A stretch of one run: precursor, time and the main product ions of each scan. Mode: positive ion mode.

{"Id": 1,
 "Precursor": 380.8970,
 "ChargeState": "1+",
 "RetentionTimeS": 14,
 "masses": [62.9822, 80.9481, 82.9449, 91.8807, 132.0034, 171.9956, 186.9127, 199.9908, 204.0249, 226.0075, 244.8714, 255.0329, 269.0493, 309.0429, 323.0210, 335.0208, 337.0376, 353.0314],
 "heights": [192, 155, 46, 34, 105, 60, 93, 999, 45, 37, 128, 393, 118, 48, 251, 66, 183, 58]}

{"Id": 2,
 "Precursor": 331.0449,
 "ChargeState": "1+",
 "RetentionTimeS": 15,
 "masses": [56.9652, 80.9481, 82.9450, 96.9220, 98.9191, 142.0171, 144.0332, 164.0224, 181.0648, 199.0757, 201.0552, 225.0552, 243.0654, 245.0436, 261.0771, 269.0445, 287.0550, 305.0655],
 "heights": [251, 999, 671, 598, 167, 103, 74, 121, 96, 206, 81, 422, 405, 79, 104, 221, 746, 263]}

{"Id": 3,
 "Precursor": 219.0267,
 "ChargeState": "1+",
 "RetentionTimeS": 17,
 "masses": [62.9821, 80.9481, 82.9451, 90.9768, 98.9754, 159.0509, 177.0617],
 "heights": [24, 37, 999, 251, 44, 114, 73]}

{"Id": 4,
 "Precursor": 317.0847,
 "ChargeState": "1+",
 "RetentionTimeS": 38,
 "masses": [231.0549, 236.0540, 259.0785, 289.0618, 317.0868],
 "heights": [119, 54, 88, 119, 999]}

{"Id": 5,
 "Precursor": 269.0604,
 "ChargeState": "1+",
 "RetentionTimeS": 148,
 "masses": [74.9222, 91.8822, 91.9248, 127.0238, 127.0429, 129.8373, 133.9966, 140.1396, 171.8361, 228.0325, 246.0439, 264.0549],
 "heights": [49, 71, 60, 61, 49, 58, 52, 55, 49, 156, 999, 240]}

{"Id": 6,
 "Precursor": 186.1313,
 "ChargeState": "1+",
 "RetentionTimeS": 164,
 "masses": [56.9652, 61.0108, 62.9902, 75.0263, 77.0057, 79.0213, 81.0002, 84.9599, 93.0367, 95.0161, 107.0526, 139.0390, 145.1044, 152.0289, 163.0025, 163.1149, 166.0266, 175.0313],
 "heights": [78, 284, 66, 189, 129, 394, 68, 248, 487, 235, 77, 162, 207, 106, 93, 999, 282, 571]}

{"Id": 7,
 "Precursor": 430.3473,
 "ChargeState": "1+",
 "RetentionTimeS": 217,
 "masses": [163.1425, 217.1886, 245.1543, 259.2358, 273.1834, 323.2664, 341.2775, 358.2820, 359.2892, 377.2995],
 "heights": [43, 62, 81, 47, 42, 73, 76, 350, 999, 461]}

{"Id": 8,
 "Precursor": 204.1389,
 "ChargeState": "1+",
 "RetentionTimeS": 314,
 "masses": [57.9115, 84.9599, 113.9638, 131.9745, 189.1149, 204.1385],
 "heights": [28, 146, 161, 49, 79, 999]}

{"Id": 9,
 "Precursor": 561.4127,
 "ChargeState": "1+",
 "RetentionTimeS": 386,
 "masses": [67.0549, 69.0704, 81.0704, 107.0849, 113.1211, 281.1732, 379.4239, 561.4125],
 "heights": [63, 115, 138, 71, 76, 218, 69, 999]}

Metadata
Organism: Homo sapiens
Acquired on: Q Exactive
Study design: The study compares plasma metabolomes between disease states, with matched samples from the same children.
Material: blood plasma
Method: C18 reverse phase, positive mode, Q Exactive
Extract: methanol-water 4:1
Clinical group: convalescent (healthy)
Study: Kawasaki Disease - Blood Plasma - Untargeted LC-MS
